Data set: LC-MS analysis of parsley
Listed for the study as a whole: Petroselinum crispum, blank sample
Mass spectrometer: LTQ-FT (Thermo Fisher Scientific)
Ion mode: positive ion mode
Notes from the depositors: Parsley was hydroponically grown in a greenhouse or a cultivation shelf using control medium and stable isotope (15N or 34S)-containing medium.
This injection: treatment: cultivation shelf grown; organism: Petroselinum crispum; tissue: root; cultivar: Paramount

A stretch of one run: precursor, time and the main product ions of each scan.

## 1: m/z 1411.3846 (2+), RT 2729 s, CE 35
m/e = 1104.1182; 1371.2815; 1385.1917; 1413.1105; 1414.5907
RelativeIntensity = 1000; 180; 595; 310; 208

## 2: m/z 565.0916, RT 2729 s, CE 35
m/e = 271.0690; 403.3278; 433.1834
RelativeIntensity = 1000; 35; 447

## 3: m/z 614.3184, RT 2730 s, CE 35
m/e = 237.1298; 287.2749; 307.2227; 361.3990; 411.3030; 447.2554; 453.4884; 460.4175; 481.2375; 527.2556; 538.1122; 543.4216; 586.2722; 595.0643
RelativeIntensity = 310; 213; 228; 557; 312; 311; 241; 513; 797; 638; 409; 240; 155; 1000

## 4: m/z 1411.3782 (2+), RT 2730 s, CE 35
m/e = 1367.0486
RelativeIntensity = 1000

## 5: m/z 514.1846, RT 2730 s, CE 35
m/e = 161.9975; 179.0336; 305.1353; 306.2484; 384.6882; 385.2888; 439.4854; 496.2995; 496.9263
RelativeIntensity = 11; 13; 17; 13; 76; 1000; 42; 49; 16

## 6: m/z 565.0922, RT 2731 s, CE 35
m/e = 271.0713; 403.1620; 433.1997
RelativeIntensity = 1000; 30; 400

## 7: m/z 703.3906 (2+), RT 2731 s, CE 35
m/e = 341.0801; 533.5269; 591.4539; 645.1411; 650.1346; 658.9758; 694.4017; 815.5854; 818.4103; 946.6288; 952.6926; 1065.7526; 1075.5426; 1203.7847
RelativeIntensity = 66; 96; 73; 186; 456; 1000; 62; 71; 151; 222; 73; 73; 275; 121

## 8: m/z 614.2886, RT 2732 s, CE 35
m/e = 255.2198; 335.8140; 365.3120; 381.2354; 420.3268; 437.3632; 450.9874; 482.3545; 513.3948; 515.5181; 552.1121; 569.6403; 595.4936; 596.4605
RelativeIntensity = 759; 179; 229; 1000; 285; 785; 345; 384; 348; 807; 202; 448; 809; 451

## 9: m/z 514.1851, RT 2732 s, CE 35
m/e = 249.0172; 282.1674; 305.3014; 357.2914; 381.3137; 385.2424; 408.4990; 439.2623; 472.2449
RelativeIntensity = 17; 40; 19; 13; 15; 1000; 19; 47; 18

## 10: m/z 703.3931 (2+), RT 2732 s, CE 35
m/e = 341.1864; 548.0637; 552.5682; 632.3430; 645.1537; 647.2411; 650.3293; 658.9416; 661.1805; 791.2475; 818.6331; 835.3597; 947.6437; 952.7363
RelativeIntensity = 362; 260; 293; 237; 1000; 356; 646; 946; 299; 772; 349; 235; 247; 394

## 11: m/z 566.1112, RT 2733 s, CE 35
m/e = 271.1220; 272.1761; 403.1835; 433.1203; 434.1323
RelativeIntensity = 1000; 115; 35; 455; 83

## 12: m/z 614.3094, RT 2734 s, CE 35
m/e = 365.2443; 421.2899; 435.2786; 443.8038; 480.8426; 482.5817; 528.4881; 568.7740; 569.4604; 570.4705; 571.6457; 595.3404; 596.2586; 597.6541
RelativeIntensity = 412; 542; 757; 335; 568; 440; 716; 381; 277; 761; 747; 307; 1000; 429

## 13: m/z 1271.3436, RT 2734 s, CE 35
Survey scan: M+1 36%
m/e = 723.2998; 893.4491; 1022.6576; 1026.7332; 1028.8555; 1066.8855; 1234.5229; 1238.2388
RelativeIntensity = 271; 277; 761; 1000; 171; 184; 648; 345

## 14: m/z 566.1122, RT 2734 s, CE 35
m/e = 271.1037; 272.0953; 403.1388; 433.1403; 434.1403
RelativeIntensity = 1000; 79; 36; 479; 51

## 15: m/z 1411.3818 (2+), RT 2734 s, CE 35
m/e = 726.7295; 1413.3007
RelativeIntensity = 607; 1000

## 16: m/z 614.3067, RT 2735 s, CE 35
m/e = 273.0716; 352.2057; 366.0771; 370.3975; 437.2123; 453.2934; 490.6840; 552.6989; 557.8591; 568.3090; 569.3790; 583.5784; 597.5493; 599.4195
RelativeIntensity = 441; 782; 441; 300; 944; 864; 699; 461; 280; 351; 697; 674; 1000; 644

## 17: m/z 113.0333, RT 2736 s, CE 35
m/e = 66.9697; 71.0564; 84.9828; 94.9837
RelativeIntensity = 205; 281; 316; 1000

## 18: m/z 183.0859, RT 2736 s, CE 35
m/e = 69.0549; 99.0632; 104.9572; 110.9862; 123.1566; 129.0414; 137.1304; 139.0856; 141.9659; 147.0655; 154.8925; 164.9915; 166.1831; 168.1628
RelativeIntensity = 44; 29; 25; 21; 17; 147; 23; 28; 33; 512; 21; 1000; 31; 16

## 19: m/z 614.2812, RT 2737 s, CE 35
m/e = 276.0338; 332.1913; 365.2612; 435.3169; 446.1172; 447.2932; 455.6565; 485.2230; 511.7651; 540.4852; 569.2512; 595.6675; 596.4697; 597.3289
RelativeIntensity = 526; 491; 664; 501; 367; 403; 420; 354; 895; 411; 474; 1000; 869; 824

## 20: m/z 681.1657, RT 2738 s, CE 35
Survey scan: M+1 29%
m/e = 271.0777; 313.2650; 373.2392; 378.9606; 433.2008; 475.2822; 483.1513; 501.3078; 519.2160; 549.2050; 595.1573; 636.8514; 662.5684; 663.2411
RelativeIntensity = 1000; 21; 38; 14; 79; 38; 31; 33; 507; 18; 92; 15; 22; 23

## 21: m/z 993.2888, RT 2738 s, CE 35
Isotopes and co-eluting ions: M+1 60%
m/e = 417.2499; 549.5062; 570.2700; 572.5707; 618.2024; 654.1571; 719.7351; 801.2731; 817.4670; 863.4213; 907.7709; 948.0966; 949.2600; 984.0684
RelativeIntensity = 390; 314; 736; 468; 522; 945; 716; 253; 433; 530; 632; 484; 888; 1000

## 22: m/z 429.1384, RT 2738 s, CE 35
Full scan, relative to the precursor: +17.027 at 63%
m/e = 173.0732; 181.1164; 205.0331; 223.0043; 247.1143; 267.1282; 271.1124; 289.1423; 307.1156; 375.0228; 393.0302; 410.3087; 411.1367; 420.1427
RelativeIntensity = 164; 144; 692; 215; 448; 137; 100; 376; 106; 220; 1000; 161; 775; 134

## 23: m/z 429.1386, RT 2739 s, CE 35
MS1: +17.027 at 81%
m/e = 173.0117; 181.0469; 189.1545; 205.0110; 223.1610; 247.1210; 271.1886; 289.1799; 375.1200; 392.4801; 393.0888; 410.3901; 411.1922; 420.0547
RelativeIntensity = 245; 137; 130; 632; 283; 522; 95; 502; 128; 125; 1000; 210; 624; 105

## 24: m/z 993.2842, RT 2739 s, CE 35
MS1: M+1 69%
m/e = 539.4230; 570.9868; 745.5772; 813.5326; 829.5177; 832.6274; 875.1316; 896.9243; 902.7540; 912.8169; 926.5433; 935.3450; 974.4414; 975.1858
RelativeIntensity = 313; 449; 717; 415; 422; 406; 873; 302; 1000; 374; 293; 616; 407; 350

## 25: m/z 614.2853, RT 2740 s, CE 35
m/e = 346.2079; 401.4191; 414.8318; 452.0425; 457.0098; 481.4242; 504.2172; 539.1684; 553.1884; 559.4247; 570.2768; 584.0247; 595.4913; 597.1784
RelativeIntensity = 191; 247; 221; 417; 245; 472; 253; 225; 265; 351; 247; 621; 1000; 215

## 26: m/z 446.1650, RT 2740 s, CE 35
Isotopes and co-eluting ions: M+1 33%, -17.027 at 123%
m/e = 205.0932; 247.0117; 357.1135; 365.1864; 371.8200; 380.7519; 383.1522; 392.4530; 393.2011; 400.1396; 408.3170; 411.0992; 428.7144; 437.5211
RelativeIntensity = 251; 80; 132; 526; 78; 73; 1000; 107; 317; 480; 70; 236; 418; 103

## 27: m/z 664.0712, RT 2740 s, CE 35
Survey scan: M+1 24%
m/e = 286.1439; 357.9742; 380.1241; 438.0178; 486.0870; 501.0022; 531.9445; 587.9547; 601.3405; 612.4045; 618.1999; 628.3176; 634.3773; 645.3643
RelativeIntensity = 75; 100; 95; 130; 265; 120; 179; 1000; 71; 77; 114; 68; 87; 177

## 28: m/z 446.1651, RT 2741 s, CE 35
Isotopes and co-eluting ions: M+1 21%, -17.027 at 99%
m/e = 181.0825; 205.0048; 223.1063; 247.1413; 289.1644; 325.1064; 365.2188; 383.3158; 392.9974; 400.2632; 411.0694; 428.3962; 429.1015; 436.6731
RelativeIntensity = 172; 519; 244; 270; 190; 115; 497; 1000; 491; 731; 251; 146; 753; 140

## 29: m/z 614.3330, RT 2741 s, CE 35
m/e = 273.3133; 304.3210; 337.0233; 357.0778; 432.6530; 490.5310; 511.9617; 549.7330; 568.3571; 578.4156; 584.0635; 595.5280; 596.4536; 597.4715
RelativeIntensity = 150; 145; 176; 161; 142; 135; 224; 151; 303; 204; 238; 1000; 234; 213

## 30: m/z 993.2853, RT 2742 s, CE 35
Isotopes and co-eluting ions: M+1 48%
m/e = 689.5793; 778.4313; 802.5471; 831.5870; 832.6532; 855.4569; 884.9534; 912.9915; 928.5713; 945.3833; 957.5747; 975.3694; 976.8569; 977.4932
RelativeIntensity = 323; 444; 228; 521; 298; 251; 761; 292; 682; 1000; 289; 593; 297; 375

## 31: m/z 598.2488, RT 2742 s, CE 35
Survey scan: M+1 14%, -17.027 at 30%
m/e = 284.0661; 307.3594; 469.4366; 521.8505; 533.7260; 535.4370; 556.9352; 559.1324; 560.8150; 562.5031; 579.3285; 580.3517; 586.0917; 588.6593
RelativeIntensity = 419; 265; 479; 280; 587; 403; 386; 499; 267; 275; 446; 1000; 306; 316

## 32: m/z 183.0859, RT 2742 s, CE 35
m/e = 68.9980; 86.9348; 99.0470; 105.1252; 110.9905; 123.0158; 129.0363; 137.1351; 141.9875; 147.0028; 155.0809; 164.9536; 166.1258
RelativeIntensity = 21; 13; 27; 13; 30; 32; 62; 10; 135; 544; 30; 1000; 15

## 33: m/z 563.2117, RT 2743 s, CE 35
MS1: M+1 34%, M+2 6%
m/e = 181.0946; 270.9132; 343.3898; 346.9684; 363.2197; 384.3271; 431.3785; 490.9302; 496.3738; 499.5475; 526.1280; 534.9469; 537.3193; 546.1810
RelativeIntensity = 126; 84; 97; 54; 54; 292; 134; 317; 101; 168; 54; 101; 1000; 84

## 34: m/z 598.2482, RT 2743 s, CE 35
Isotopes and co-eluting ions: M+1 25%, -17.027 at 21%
m/e = 336.0211; 454.6512; 465.4454; 466.3655; 469.4146; 510.2443; 516.3756; 523.5213; 528.4512; 532.8931; 554.3155; 566.4450; 579.5757; 580.3849
RelativeIntensity = 68; 68; 96; 135; 81; 86; 86; 78; 82; 77; 99; 221; 131; 1000

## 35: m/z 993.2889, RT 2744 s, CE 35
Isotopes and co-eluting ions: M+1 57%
m/e = 506.8687; 629.2466; 638.6359; 773.5692; 786.4845; 796.2657; 803.8033; 809.5480; 823.3047; 918.4587; 957.3199; 958.5447; 960.1508; 965.3750
RelativeIntensity = 527; 842; 389; 690; 723; 444; 654; 792; 870; 426; 574; 527; 429; 1000

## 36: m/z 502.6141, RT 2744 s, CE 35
m/e = 247.0331; 272.1906; 317.1457; 337.6580; 340.3167; 378.2216; 438.4607; 456.4011; 458.4661; 466.4225; 470.3717; 484.3073; 485.4026; 493.2685
RelativeIntensity = 133; 130; 114; 103; 279; 119; 135; 108; 121; 255; 113; 1000; 345; 149

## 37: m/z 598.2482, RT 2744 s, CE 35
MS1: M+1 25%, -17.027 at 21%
m/e = 350.9044; 395.1549; 396.3127; 443.3321; 451.0748; 460.3310; 525.1005; 539.6318; 554.4018; 555.4738; 562.3635; 571.5646; 580.2565; 581.3900
RelativeIntensity = 239; 186; 176; 187; 156; 165; 240; 181; 171; 309; 219; 134; 342; 1000

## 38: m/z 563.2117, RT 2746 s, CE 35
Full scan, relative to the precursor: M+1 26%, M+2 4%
m/e = 258.0726; 261.2079; 304.1943; 314.2614; 351.1008; 386.2544; 431.3602; 460.3706; 501.2410; 515.1247; 517.8938; 536.0723; 537.4420; 548.5663
RelativeIntensity = 248; 371; 348; 355; 462; 1000; 258; 615; 458; 461; 824; 373; 201; 364

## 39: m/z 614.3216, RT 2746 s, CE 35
m/e = 410.3619; 452.3587; 493.8320; 525.8928; 540.9225; 544.4299; 549.7369; 568.4909; 570.3605; 582.0577; 595.3931; 596.4301; 597.3670; 605.1248
RelativeIntensity = 274; 253; 330; 251; 430; 717; 275; 315; 492; 324; 1000; 859; 1000; 443

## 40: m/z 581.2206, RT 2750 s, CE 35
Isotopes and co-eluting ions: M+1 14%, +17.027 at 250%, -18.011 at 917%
m/e = 271.2404; 287.1127; 449.1423; 451.2196; 502.7964; 507.0820; 516.6637; 536.3698; 537.3378; 544.2153; 545.3107; 562.6144; 563.4658; 566.2372
RelativeIntensity = 1000; 476; 682; 206; 175; 215; 199; 376; 163; 201; 183; 574; 938; 166

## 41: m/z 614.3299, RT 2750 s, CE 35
m/e = 307.2567; 308.0541; 485.4467; 499.2314; 532.2997; 539.1129; 548.3030; 549.9086; 552.4072; 578.2461; 595.6559; 596.7469; 597.5250; 602.1826
RelativeIntensity = 425; 366; 255; 253; 350; 469; 293; 233; 225; 617; 906; 1000; 392; 251

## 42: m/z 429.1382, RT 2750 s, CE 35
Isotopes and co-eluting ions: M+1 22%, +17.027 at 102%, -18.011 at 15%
m/e = 173.0001; 174.0776; 182.0763; 205.0655; 206.1454; 222.9193; 247.1569; 248.1745; 289.0981; 290.2060; 393.2138; 394.1349; 411.2794; 412.2520
RelativeIntensity = 156; 162; 151; 465; 337; 216; 233; 276; 181; 237; 343; 1000; 516; 785

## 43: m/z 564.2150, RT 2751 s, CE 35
m/e = 400.3016; 402.4912; 431.1920; 432.2719; 433.5090; 443.4821; 458.4662; 460.4392; 501.3531; 518.2593; 537.1076; 545.9323; 548.9399; 550.3322
RelativeIntensity = 374; 265; 566; 285; 303; 215; 340; 382; 355; 337; 216; 1000; 333; 245

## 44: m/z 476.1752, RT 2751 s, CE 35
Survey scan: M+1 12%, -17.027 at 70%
m/e = 147.0715; 170.0426; 179.0726; 203.0478; 211.0253; 235.0606; 277.1788; 308.1443; 319.1987; 405.0511; 423.1611; 441.2385; 458.4606; 459.0766
RelativeIntensity = 84; 74; 170; 73; 1000; 560; 273; 50; 183; 99; 531; 57; 122; 230

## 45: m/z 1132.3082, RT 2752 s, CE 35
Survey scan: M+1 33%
m/e = 524.4490; 631.7368; 742.7564; 761.5104; 793.4011; 837.3402; 913.3914; 956.4940; 985.3514; 1041.3356; 1088.0753; 1104.9482; 1113.5515; 1114.3209
RelativeIntensity = 161; 245; 264; 418; 238; 205; 189; 271; 371; 620; 621; 654; 1000; 539

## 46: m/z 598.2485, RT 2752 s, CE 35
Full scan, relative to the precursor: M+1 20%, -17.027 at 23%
m/e = 271.0186; 302.9271; 308.2031; 351.0461; 380.2705; 451.2672; 452.3263; 469.1870; 534.5786; 553.0274; 564.0967; 577.8763; 580.4078; 581.3329
RelativeIntensity = 298; 82; 115; 1000; 85; 409; 92; 110; 79; 77; 103; 198; 600; 203

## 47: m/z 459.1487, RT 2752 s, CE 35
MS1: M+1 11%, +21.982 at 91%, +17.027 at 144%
m/e = 211.0575; 235.1737; 277.1514; 301.3022; 319.1901; 329.2518; 330.2347; 405.2153; 415.3775; 422.2974; 423.2370; 428.0250; 441.2584; 450.0111
RelativeIntensity = 607; 649; 405; 216; 441; 128; 221; 343; 127; 164; 1000; 126; 543; 184

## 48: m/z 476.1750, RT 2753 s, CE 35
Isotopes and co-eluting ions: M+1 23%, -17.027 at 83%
m/e = 147.0729; 170.0831; 179.0394; 203.0802; 211.1034; 235.0429; 277.1840; 301.0961; 319.1949; 405.1353; 423.1501; 441.3084; 458.3488; 459.0801
RelativeIntensity = 66; 81; 171; 85; 1000; 548; 295; 49; 163; 110; 521; 53; 93; 341

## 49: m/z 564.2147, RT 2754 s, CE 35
m/e = 270.9983; 310.8693; 352.3329; 365.0840; 366.2650; 370.1586; 398.3262; 431.1342; 443.3723; 466.4864; 498.3972; 517.6206; 545.4212; 546.4831
RelativeIntensity = 762; 498; 410; 310; 393; 330; 310; 1000; 358; 631; 327; 304; 609; 637

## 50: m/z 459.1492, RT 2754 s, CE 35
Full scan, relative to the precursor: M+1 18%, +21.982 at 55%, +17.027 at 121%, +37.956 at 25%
m/e = 211.0570; 235.1631; 277.1106; 287.1634; 297.1198; 301.1050; 319.0406; 337.0353; 397.1574; 405.1929; 423.1820; 440.2656; 441.2273; 449.8490
RelativeIntensity = 456; 652; 330; 141; 148; 329; 389; 158; 142; 195; 1000; 217; 624; 158

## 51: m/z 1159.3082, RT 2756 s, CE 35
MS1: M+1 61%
m/e = 403.0892; 521.0724; 592.3761; 849.7731; 862.0760; 896.7258; 989.2095; 994.0804; 996.7081; 1063.5514; 1073.2188; 1092.0710; 1115.6234
RelativeIntensity = 237; 232; 122; 643; 236; 232; 1000; 177; 530; 917; 135; 924; 108

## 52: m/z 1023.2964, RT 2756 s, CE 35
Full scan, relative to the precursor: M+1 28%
m/e = 378.2581; 498.3396; 541.4535; 815.9663; 875.1875; 891.1145; 892.3278; 923.4060; 948.5946; 968.1572; 978.2988; 995.5881; 1004.5244; 1005.1587
RelativeIntensity = 262; 316; 205; 242; 323; 1000; 479; 308; 719; 187; 246; 379; 729; 447

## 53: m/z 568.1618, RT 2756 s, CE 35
m/e = 271.0908; 272.0568; 273.0937; 274.0578; 403.3207; 404.3030; 405.2055; 433.1635; 434.1365; 435.1274; 436.1291; 549.3486; 550.2809; 559.1608
RelativeIntensity = 905; 1000; 795; 253; 24; 61; 66; 132; 251; 721; 379; 54; 41; 29

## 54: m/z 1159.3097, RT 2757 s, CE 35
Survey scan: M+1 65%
m/e = 457.1801; 567.3026; 654.3572; 709.2081; 764.4562; 832.9064; 834.5459; 847.6477; 1044.0691; 1109.9487; 1115.3076; 1125.2974; 1140.8479
RelativeIntensity = 179; 525; 527; 409; 256; 1000; 191; 156; 196; 726; 611; 627; 664

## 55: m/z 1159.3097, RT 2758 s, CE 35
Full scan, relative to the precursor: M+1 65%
m/e = 808.8341; 820.1296; 821.5754; 824.6992; 878.9781; 887.1704; 898.5193; 913.1588; 983.4015; 1056.4854; 1069.6289; 1115.4117; 1123.8279; 1129.6909
RelativeIntensity = 920; 501; 773; 368; 932; 313; 331; 540; 920; 1000; 465; 706; 650; 864

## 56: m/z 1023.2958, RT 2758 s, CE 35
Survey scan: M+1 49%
m/e = 343.9412; 458.2681; 678.1240; 679.5700; 736.0980; 779.2115; 791.3263; 800.8210; 891.4801; 935.2246; 969.2764; 986.3582; 991.3223; 1004.0262
RelativeIntensity = 551; 446; 396; 294; 406; 1000; 488; 623; 881; 767; 388; 570; 297; 676

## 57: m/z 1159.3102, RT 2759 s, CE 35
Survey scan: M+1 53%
m/e = 425.3062; 670.4701; 708.4558; 799.6174; 802.1561; 865.5765; 927.1309; 995.7495; 998.7502; 1006.6094; 1030.4303; 1062.5270; 1141.7336; 1142.7001
RelativeIntensity = 522; 180; 361; 257; 1000; 535; 446; 248; 142; 373; 662; 276; 923; 190

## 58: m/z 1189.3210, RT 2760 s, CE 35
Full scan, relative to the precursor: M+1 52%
m/e = 486.4971; 681.3997; 698.1091; 754.0817; 763.1030; 832.6709; 855.6766; 866.1101; 897.2529; 966.3842; 1042.5479; 1170.4208; 1172.1089
RelativeIntensity = 325; 246; 192; 140; 887; 170; 266; 260; 111; 1000; 192; 410; 652

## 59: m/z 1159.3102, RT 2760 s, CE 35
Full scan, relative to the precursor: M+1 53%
m/e = 523.3654; 630.5281; 748.1961; 886.0464; 898.0914; 913.2411; 950.2548; 1011.0183; 1029.5972; 1101.2574; 1116.4751; 1117.1393; 1124.7112; 1143.3578
RelativeIntensity = 191; 138; 1000; 143; 212; 222; 238; 186; 207; 118; 654; 310; 449; 316

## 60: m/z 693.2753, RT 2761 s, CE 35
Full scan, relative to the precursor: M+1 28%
m/e = 301.1221; 319.2023; 337.2003; 398.2627; 399.3481; 531.2285; 560.2507; 561.1959; 643.2490; 649.4667; 652.1672; 657.2936; 674.6077; 675.4651
RelativeIntensity = 175; 171; 259; 194; 68; 64; 166; 97; 68; 67; 78; 96; 101; 1000

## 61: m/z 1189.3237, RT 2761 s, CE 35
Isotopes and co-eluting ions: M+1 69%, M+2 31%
m/e = 567.4861; 601.5717; 643.5986; 756.0447; 837.1072; 881.0017; 958.6099; 1055.8726; 1084.3214; 1090.8242; 1102.0005; 1167.2675; 1171.0369
RelativeIntensity = 129; 287; 543; 108; 264; 183; 167; 223; 304; 1000; 198; 275; 217

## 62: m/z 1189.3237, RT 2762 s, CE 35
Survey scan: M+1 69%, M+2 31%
m/e = 540.3850; 594.8049; 629.1704; 919.4762; 928.1401; 995.6718; 1035.0519; 1041.6467; 1171.2778; 1172.3134; 1172.9438
RelativeIntensity = 467; 109; 333; 232; 462; 445; 1000; 372; 559; 612; 97

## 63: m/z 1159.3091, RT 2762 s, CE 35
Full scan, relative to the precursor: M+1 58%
m/e = 808.4988; 827.7394; 849.5242; 891.7599; 984.7523; 998.4330; 1020.7927; 1070.3475; 1098.8229; 1103.8848; 1116.7013; 1142.3142; 1143.2432
RelativeIntensity = 473; 155; 203; 500; 111; 286; 559; 173; 162; 1000; 407; 194; 891

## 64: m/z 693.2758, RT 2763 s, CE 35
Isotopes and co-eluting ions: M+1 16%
m/e = 301.2253; 303.3271; 319.1334; 337.1418; 398.2484; 399.1067; 531.2518; 554.0691; 560.2025; 561.2686; 651.9941; 657.4931; 674.7314; 675.4481
RelativeIntensity = 90; 50; 147; 75; 152; 65; 35; 41; 266; 68; 71; 82; 118; 1000

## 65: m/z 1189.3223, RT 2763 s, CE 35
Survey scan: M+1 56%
m/e = 530.1105; 572.4341; 577.2490; 920.6129; 1002.6167; 1007.0836; 1027.3997; 1042.2693; 1058.3158; 1138.0156; 1142.6672; 1145.6544; 1161.3630; 1171.8833
RelativeIntensity = 113; 175; 495; 129; 296; 278; 176; 328; 357; 589; 379; 1000; 769; 235

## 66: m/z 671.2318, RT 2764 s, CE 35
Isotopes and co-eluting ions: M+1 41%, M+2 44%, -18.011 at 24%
m/e = 297.1367; 313.3202; 363.1007; 405.3843; 460.6859; 495.2686; 497.2916; 507.3704; 625.2541; 627.4609; 640.1048; 648.0707; 652.4463; 653.2855
RelativeIntensity = 162; 131; 276; 236; 130; 262; 163; 225; 201; 271; 347; 177; 134; 1000

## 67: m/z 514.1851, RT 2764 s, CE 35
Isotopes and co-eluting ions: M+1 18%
m/e = 161.9947; 207.2121; 282.1421; 367.2181; 368.1702; 385.1627; 439.2297; 496.3433
RelativeIntensity = 20; 17; 31; 50; 63; 1000; 116; 23

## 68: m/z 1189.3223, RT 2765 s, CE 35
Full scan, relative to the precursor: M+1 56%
m/e = 766.4254; 819.4374; 890.2188; 927.9249; 933.9543; 945.3064; 985.7332; 1058.3785; 1102.4067; 1103.3422; 1121.4176; 1147.2592; 1172.1796; 1175.5264
RelativeIntensity = 82; 203; 86; 134; 125; 81; 165; 94; 1000; 220; 252; 188; 82; 103

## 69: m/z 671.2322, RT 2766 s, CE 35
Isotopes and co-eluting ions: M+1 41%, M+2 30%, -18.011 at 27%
m/e = 405.3656; 442.2881; 471.3784; 525.1949; 581.2559; 582.4849; 591.4617; 606.5892; 607.3951; 625.3858; 628.0443; 643.3587; 652.5392; 653.4736
RelativeIntensity = 163; 193; 169; 184; 167; 165; 216; 185; 170; 490; 321; 172; 519; 1000

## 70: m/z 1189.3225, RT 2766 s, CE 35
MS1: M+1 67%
m/e = 565.3427; 615.5142; 670.3229; 703.7120; 843.6346; 870.0458; 941.3060; 949.5476; 1027.6951; 1028.3650; 1128.5077; 1142.2097; 1172.6382
RelativeIntensity = 344; 205; 352; 222; 291; 221; 482; 722; 638; 654; 344; 1000; 501

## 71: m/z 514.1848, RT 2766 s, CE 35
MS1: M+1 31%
m/e = 161.9885; 207.0716; 282.1844; 367.3651; 368.1799; 385.1923; 439.2401; 496.1263
RelativeIntensity = 26; 16; 24; 67; 52; 1000; 147; 37

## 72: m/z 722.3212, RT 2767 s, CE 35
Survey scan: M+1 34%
m/e = 234.8788; 291.1890; 320.7484; 404.2849; 456.4837; 504.4891; 545.2350; 572.6356; 592.9140; 628.1389; 677.8176; 693.3182; 703.8834; 706.7833
RelativeIntensity = 623; 331; 474; 521; 419; 368; 430; 992; 393; 391; 350; 337; 1000; 315

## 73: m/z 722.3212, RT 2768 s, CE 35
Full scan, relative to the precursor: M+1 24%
m/e = 217.2314; 303.1897; 320.8611; 339.0856; 393.4821; 410.1154; 508.8190; 565.3315; 572.6856; 600.4486; 604.2352; 620.4348; 700.8610; 704.3398
RelativeIntensity = 152; 207; 296; 253; 145; 226; 191; 165; 1000; 179; 284; 137; 371; 512

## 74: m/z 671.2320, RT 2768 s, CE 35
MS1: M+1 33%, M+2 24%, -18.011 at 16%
m/e = 235.2172; 342.2876; 348.2644; 405.8289; 421.3586; 493.5654; 496.0354; 507.3023; 600.3737; 616.3784; 627.6729; 636.6615; 653.6198; 654.3805
RelativeIntensity = 127; 196; 268; 304; 228; 125; 262; 486; 235; 150; 155; 141; 1000; 268

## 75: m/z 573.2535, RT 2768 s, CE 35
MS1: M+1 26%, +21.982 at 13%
m/e = 262.0638; 365.0897; 410.3591; 411.3018; 415.2570; 425.2599; 438.1401; 444.2894; 470.3765; 511.2635; 528.9199; 549.5446; 554.4971; 555.4070
RelativeIntensity = 111; 118; 124; 118; 119; 170; 116; 236; 195; 194; 180; 123; 698; 1000

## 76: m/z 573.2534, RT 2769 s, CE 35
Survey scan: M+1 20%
m/e = 329.1002; 337.2209; 353.3323; 391.3163; 397.2008; 443.4743; 484.5244; 487.4863; 513.1003; 529.5005; 537.2386; 555.0975; 563.7860; 564.5954
RelativeIntensity = 61; 81; 71; 82; 163; 68; 65; 84; 122; 142; 173; 1000; 71; 64

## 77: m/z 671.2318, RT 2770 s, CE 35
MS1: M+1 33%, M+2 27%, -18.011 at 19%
m/e = 306.3049; 410.8390; 421.3151; 452.8226; 495.3869; 507.1304; 528.3602; 609.9807; 618.4189; 635.5592; 645.3463; 649.3314; 653.6552; 654.3730
RelativeIntensity = 161; 168; 231; 205; 202; 202; 177; 280; 244; 193; 212; 206; 661; 1000

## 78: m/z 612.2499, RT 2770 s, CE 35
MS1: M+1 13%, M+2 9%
m/e = 317.2396; 317.9894; 389.2440; 406.8652; 425.1516; 431.3927; 432.4807; 448.9221; 465.1526; 546.8566; 565.5491; 576.4388; 593.2603; 594.3201
RelativeIntensity = 208; 272; 240; 237; 440; 326; 634; 265; 279; 238; 232; 438; 942; 1000

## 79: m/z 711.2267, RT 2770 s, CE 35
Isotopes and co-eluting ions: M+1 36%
m/e = 258.1737; 286.2524; 301.2291; 399.2398; 463.3804; 501.2842; 513.4805; 515.3851; 549.1447; 563.2853; 644.6075; 674.2665; 692.3057; 693.3759
RelativeIntensity = 142; 177; 1000; 177; 122; 356; 101; 241; 632; 104; 106; 106; 487; 607

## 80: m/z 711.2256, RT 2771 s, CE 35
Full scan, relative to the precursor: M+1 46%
m/e = 286.1126; 301.1262; 399.3478; 463.3185; 501.2963; 505.2582; 515.2787; 549.2330; 564.1076; 625.3118; 681.3735; 692.3541; 693.4373; 694.5848
RelativeIntensity = 92; 1000; 130; 95; 219; 86; 446; 374; 117; 159; 89; 389; 482; 107

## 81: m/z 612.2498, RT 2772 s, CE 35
m/e = 407.0148; 424.9070; 431.4138; 432.4685; 437.2816; 447.5371; 450.4684; 465.0686; 522.5818; 539.2436; 547.5677; 593.3707; 594.3026; 602.8168
RelativeIntensity = 309; 700; 596; 645; 316; 385; 463; 828; 430; 546; 704; 999; 1000; 655

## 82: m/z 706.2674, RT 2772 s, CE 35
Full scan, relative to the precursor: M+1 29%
m/e = 350.2422; 479.2679; 509.2176; 545.3726; 578.7503; 579.7213; 593.3619; 644.6626; 657.7198; 670.5833; 687.4865; 688.3326; 689.5815; 691.0693
RelativeIntensity = 248; 199; 273; 238; 221; 246; 221; 296; 296; 290; 470; 1000; 451; 403

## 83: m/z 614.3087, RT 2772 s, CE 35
m/e = 249.2134; 433.3967; 464.2268; 466.5430; 484.3723; 485.0873; 488.2739; 499.5601; 553.4946; 567.3480; 577.5331; 595.4803; 596.4156; 597.1288
RelativeIntensity = 143; 192; 126; 97; 95; 198; 130; 137; 115; 106; 135; 734; 1000; 124

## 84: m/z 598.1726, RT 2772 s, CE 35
m/e = 289.2576; 301.1043; 302.1503; 303.1512; 304.0984; 435.2848; 436.3217; 451.2773; 463.2686; 464.3207; 465.1745; 466.0972; 469.2073; 580.3506
RelativeIntensity = 31; 882; 972; 1000; 260; 42; 23; 34; 101; 273; 672; 193; 173; 90

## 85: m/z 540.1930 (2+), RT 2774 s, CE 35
m/e = 274.2468; 292.1520; 308.1959; 457.7639; 466.7809; 475.7058; 493.6464; 506.2633; 521.3962; 522.2752; 524.2379; 531.2919; 772.3677; 909.3538
RelativeIntensity = 78; 134; 230; 388; 938; 382; 96; 120; 77; 271; 162; 1000; 214; 132

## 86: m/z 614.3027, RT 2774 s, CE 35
m/e = 249.1569; 308.3463; 382.3207; 410.1286; 466.1760; 467.3004; 485.3851; 568.3492; 578.0057; 587.3130; 595.1423; 596.3878; 597.3490; 604.5708
RelativeIntensity = 370; 138; 349; 135; 332; 444; 224; 155; 183; 562; 309; 1000; 520; 202

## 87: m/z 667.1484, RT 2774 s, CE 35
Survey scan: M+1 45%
m/e = 287.0999; 535.2563; 634.4553; 648.2784; 649.3256; 657.4384
RelativeIntensity = 1000; 746; 15; 25; 34; 12

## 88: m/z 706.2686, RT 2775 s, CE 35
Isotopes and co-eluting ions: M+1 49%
m/e = 253.2259; 362.3314; 455.5228; 468.9376; 470.9144; 496.5919; 525.1006; 604.0512; 632.8239; 644.6262; 661.2817; 669.2620; 687.3819; 688.6099
RelativeIntensity = 294; 319; 285; 373; 518; 1000; 288; 360; 857; 469; 346; 289; 900; 357

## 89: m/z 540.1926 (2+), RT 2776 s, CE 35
m/e = 292.2887; 308.2397; 457.7292; 466.7717; 475.7347; 493.7567; 506.2557; 521.3353; 522.2739; 524.2474; 531.3019; 754.2767; 772.2839; 909.3343
RelativeIntensity = 73; 194; 359; 702; 306; 98; 93; 68; 340; 180; 1000; 82; 210; 148

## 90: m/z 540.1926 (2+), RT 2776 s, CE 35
m/e = 308.1452; 457.7242; 458.3580; 466.9336; 475.8744; 493.9355; 506.4643; 515.5302; 522.3901; 524.2883; 531.2759; 531.8961; 772.3258; 909.3532
RelativeIntensity = 155; 182; 84; 636; 291; 76; 95; 80; 211; 128; 1000; 260; 172; 104

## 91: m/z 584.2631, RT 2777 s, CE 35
m/e = 241.2385; 273.9316; 293.2542; 419.4040; 422.3066; 437.1713; 445.3250; 455.0125; 473.2667; 503.2676; 530.4504; 548.2971; 565.5474; 566.3359
RelativeIntensity = 21; 39; 33; 178; 132; 149; 22; 44; 108; 25; 46; 935; 194; 1000
